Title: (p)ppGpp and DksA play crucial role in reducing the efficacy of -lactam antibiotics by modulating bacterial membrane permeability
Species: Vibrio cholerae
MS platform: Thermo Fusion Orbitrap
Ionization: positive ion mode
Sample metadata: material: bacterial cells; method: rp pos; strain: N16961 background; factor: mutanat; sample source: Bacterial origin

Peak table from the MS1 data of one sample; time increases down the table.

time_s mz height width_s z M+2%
559 353.2300 9.8e3 7 - -
559 201.1485 8.8e3 34 - -
559 325.1624 6.3e3 12 - -
559 333.1679 5.3e3 14 - -
561 205.1223 1.6e4 11 - -
561 206.1023 1.5e4 160 - -
561 394.3010 7.3e3 12 - -
563 177.1274 2.0e4 9 - -
563 147.1200 1.0e4 44 - -
563 174.1278 9.9e3 35 - -
563 343.1315 6.6e3 32 - -
565 225.1486 2.6e4 21 - -
566 69.0700 1.7e4 188 - -
568 329.0052 1.9e4 7 - -
570 257.1148 2.3e4 11 - -
570 87.0442 2.3e4 9 - -
571 263.0562 2.5e4 12 - -
571 341.3164 2.4e4 7 - -
571 845.4641 1.8e4 30 - -
571 221.1173 1.3e4 14 - -
571 540.4471 9.7e3 11 - -
571 103.9782 7.8e3 21 - -
573 175.1118 3.0e4 7 - -
573 211.1329 2.6e4 71 - -
573 321.1309 2.1e4 9 - -
573 277.0719 1.5e4 12 - -
573 501.3762 1.2e4 9 - -
573 214.1131 1.2e4 53 - -
573 457.3502 1.1e4 9 - -
573 120.9807 9.5e3 11 - -
573 545.4025 8.9e3 9 - -
573 268.1545 7.5e3 7 - -
575 325.2714 2.2e4 14 - -
575 227.2006 1.8e4 61 - -
575 407.3015 1.5e4 14 - -
575 165.1274 1.3e4 37 - -
575 193.1224 1.3e4 14 - -
575 303.2895 1.3e4 14 - -
575 496.4209 9.5e3 9 - -
575 792.4843 9.1e3 41 - -
575 154.9557 8.7e3 14 - -
575 197.0178 8.4e3 32 - -
577 141.0911 1.6e4 41 - -
577 249.1482 1.3e4 21 - -
577 215.1642 1.2e4 268 - -
577 205.1224 1.2e4 12 - -
577 479.3712 1.0e4 18 - -
577 141.1638 9.0e3 103 - -
577 365.1055 8.8e3 18 - -
577 208.1543 7.8e3 37 - -
577 130.1591 7.4e3 30 - -
577 162.9737 6.9e3 16 - -
577 181.1223 6.2e3 7 - -
579 371.1629 1.1e4 66 - -
579 846.4671 7.4e3 16 - -
579 197.1148 6.0e3 12 - -
580 823.4827 2.1e4 32 1 -
580 237.1490 1.9e4 9 - -
580 347.1842 1.8e4 14 - -
580 379.2819 1.6e4 14 - -
580 186.1853 1.5e4 9 - -
580 207.1376 1.3e4 12 - -
580 189.1274 1.2e4 28 - -
582 478.3679 2.2e4 23 - -
582 763.4493 1.4e4 44 - -
584 791.4811 2.0e4 67 - -
584 251.1628 1.1e4 43 - -
584 807.4220 8.9e3 23 - -
584 263.1640 7.2e3 20 - -
586 244.2271 2.1e4 7 - -
586 253.1800 1.7e4 18 - -
586 784.4974 1.3e4 43 - -
586 275.1614 1.2e4 11 - -
586 485.8430 8.2e3 34 - -
588 816.4471 2.2e4 44 1 44
588 775.4207 1.6e4 69 1 -
588 426.2617 1.6e4 18 - -
588 241.1799 7.8e3 14 - -
588 289.1798 7.6e3 20 - -
589 270.2792 1.8e4 16 - -
589 806.4182 1.7e4 48 - -
589 451.3395 1.6e4 12 - -
589 553.2408 1.3e4 16 - -
589 187.1118 1.2e4 16 - -
589 225.1844 1.0e4 34 - -
589 773.4057 8.6e3 18 - -
589 790.4466 8.4e3 34 - -
589 531.2591 7.5e3 11 - -
589 429.3576 7.1e3 7 - -
591 759.4473 2.1e4 62 - -
591 454.2928 1.1e4 9 - -
591 94.0652 9.7e3 98 - -
591 321.2061 8.8e3 18 - -
591 199.0941 8.8e3 69 - -
591 755.4827 7.6e3 11 - -
593 253.1409 2.5e4 18 - -
593 743.9832 2.5e4 34 - -
593 163.0795 2.2e4 82 - -
593 373.3789 2.0e4 18 - -
593 711.4508 1.3e4 20 - -
593 721.6479 1.2e4 9 - -
593 131.9614 7.3e3 48 - -
595 367.2092 2.9e4 11 - -
595 120.9807 8.1e3 23 - -
596 505.2537 2.4e4 41 - -
596 583.2551 1.4e4 9 - -
596 395.3133 1.1e4 9 - -
596 129.0911 1.0e4 12 - -
596 120.0198 6.6e3 12 - -
598 371.3267 3.1e4 7 - -
598 331.1880 2.8e4 5 - -
598 209.1536 2.2e4 11 - -
598 289.1410 2.0e4 11 - -
598 335.2193 1.3e4 21 - -
598 320.3160 1.2e4 41 - -
598 744.9874 1.1e4 23 - -
598 191.1794 9.2e3 9 - -
598 392.2877 9.2e3 39 - -
598 311.2215 8.4e3 9 - -
598 305.2686 7.3e3 9 - -
600 727.5075 2.0e4 32 - -
600 247.1694 1.6e4 23 - -
600 370.7484 1.4e4 39 - -
600 307.1907 1.3e4 53 - -
600 272.2042 1.3e4 34 - -
600 459.3286 8.3e3 12 - -
602 213.1849 2.5e4 36 - -
602 376.3058 2.3e4 7 - -
602 221.1173 2.3e4 12 - -
602 694.4733 1.5e4 57 - -
602 800.4752 1.5e4 46 - -
602 297.0825 1.3e4 37 - -
602 284.2948 1.1e4 51 - -
602 774.5276 1.1e4 36 - -
602 312.3262 1.0e4 18 - -
602 494.5659 9.8e3 50 - -
602 229.1798 9.6e3 28 - -
602 656.4258 8.5e3 21 - -
602 442.3010 8.2e3 36 - -
602 81.0171 7.5e3 25 - -
604 595.9199 1.6e4 20 2 -
604 754.4791 1.5e4 41 - -
604 425.2874 1.5e4 9 - -
604 363.7229 8.7e3 14 - -
604 273.1851 8.6e3 27 - -
605 267.1566 3.1e4 14 - -
605 275.2007 2.4e4 14 - -
605 168.9801 1.8e4 100 - -
605 728.0082 1.7e4 39 2 -
605 312.1966 1.2e4 46 - -
605 272.2584 9.8e3 11 - -
605 121.0165 9.7e3 21 - -
605 277.2157 9.2e3 14 - -
605 120.9807 8.1e3 37 - -
607 237.1848 2.5e4 9 - -
607 279.2319 2.2e4 9 - -
607 259.2057 1.1e4 16 - -
607 716.7594 9.6e3 27 - -
607 674.4836 7.0e3 12 - -
607 700.4890 6.8e3 11 - -
607 105.0397 6.5e3 12 - -
609 679.5104 2.8e4 46 - -
609 723.5083 2.4e4 66 - -
609 259.1904 2.3e4 20 - -
609 298.3468 2.0e4 9 - -
609 573.9066 1.7e4 18 - -
609 737.9849 1.7e4 36 - -
609 269.2116 1.6e4 23 - -
609 767.5627 1.6e4 55 - -
609 730.4737 1.3e4 41 2 -
609 267.0327 1.2e4 153 - -
609 721.6472 1.2e4 12 - -
609 750.9926 8.6e3 16 - -
609 304.2298 7.0e3 20 - -
611 191.1430 2.9e4 11 - -
611 424.2459 2.3e4 11 - -
611 320.2924 1.6e4 9 - -
611 746.4935 1.0e4 50 - -
611 507.2695 1.0e4 23 - -
611 313.1988 9.4e3 124 - -
611 233.0768 8.4e3 18 - -
612 217.1588 2.6e4 12 - -
612 549.4162 1.5e4 14 - -
612 366.3732 8.3e3 9 - -
614 551.8937 1.9e4 16 2 -
614 722.4879 1.7e4 39 2 -
614 554.3712 1.4e4 11 - -
614 317.2113 1.1e4 37 - -
614 732.5515 9.7e3 68 - -
614 214.2165 9.4e3 11 - -
616 454.2929 2.7e4 27 - -
616 434.3606 1.2e4 9 - -
616 243.1355 1.2e4 7 - -
616 527.4030 1.1e4 9 - -
616 776.5523 1.1e4 53 - -
616 684.4811 9.5e3 25 - -
618 710.4969 2.9e4 41 1 -
618 315.1948 2.7e4 12 - -
618 529.8807 2.7e4 14 2 -
618 195.1744 2.5e4 9 - -
